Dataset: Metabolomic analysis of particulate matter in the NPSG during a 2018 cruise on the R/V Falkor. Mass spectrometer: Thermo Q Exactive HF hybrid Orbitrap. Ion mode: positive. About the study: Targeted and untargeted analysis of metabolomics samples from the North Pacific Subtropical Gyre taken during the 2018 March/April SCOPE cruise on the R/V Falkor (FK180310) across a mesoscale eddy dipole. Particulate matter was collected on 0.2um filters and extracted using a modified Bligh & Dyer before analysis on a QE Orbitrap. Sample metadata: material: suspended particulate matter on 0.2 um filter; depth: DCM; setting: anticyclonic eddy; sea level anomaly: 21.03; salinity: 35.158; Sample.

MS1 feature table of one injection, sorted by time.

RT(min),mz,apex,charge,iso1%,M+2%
4.76,64.017,6.2e4,-,-,-
4.76,240.123,5.1e4,-,-,-
4.76,216.160,4.6e4,-,-,-
4.78,224.128,8.1e4,-,-,-
4.78,331.175,6.5e4,-,-,-
4.79,272.970,2.8e5,-,-,-
4.79,181.122,2.7e5,-,-,-
4.79,251.985,6.4e4,-,-,-
4.79,271.116,6.3e4,-,-,-
4.79,165.062,5.2e4,-,-,-
4.79,113.071,5.2e4,-,-,-
4.79,243.159,5.1e4,-,-,-
4.79,143.107,4.9e4,-,-,-
4.79,87.056,4.4e4,-,-,-
4.81,187.144,6.5e4,-,-,-
4.81,172.116,5.6e4,-,-,-
4.81,232.118,5.3e4,-,-,-
4.81,126.091,5.1e4,-,-,-
4.82,237.112,4.8e4,-,-,-
4.84,359.206,5.5e4,-,-,-
4.85,99.092,4.4e4,-,-,-
4.88,152.082,5.7e4,-,-,-
4.88,281.138,4.8e4,-,-,-
4.90,362.181,5.4e4,-,-,-
4.90,462.306,5.2e4,-,-,-
4.90,297.132,4.8e4,-,-,-
4.90,416.264,4.4e4,-,-,-
4.91,149.060,5.3e4,-,-,-
4.91,173.117,5.2e4,-,-,-
4.91,394.208,5.1e4,-,-,-
4.91,343.211,4.7e4,-,-,-
4.93,357.099,2.8e5,-,-,-
4.93,153.102,6.0e4,-,-,-
4.93,452.249,6.0e4,-,-,-
4.93,161.133,5.3e4,-,-,-
4.93,240.123,5.0e4,-,-,-
4.93,241.059,4.9e4,-,-,-
4.93,220.118,4.3e4,-,-,-
4.94,372.238,4.8e4,-,-,-
4.94,214.107,4.5e4,-,-,-
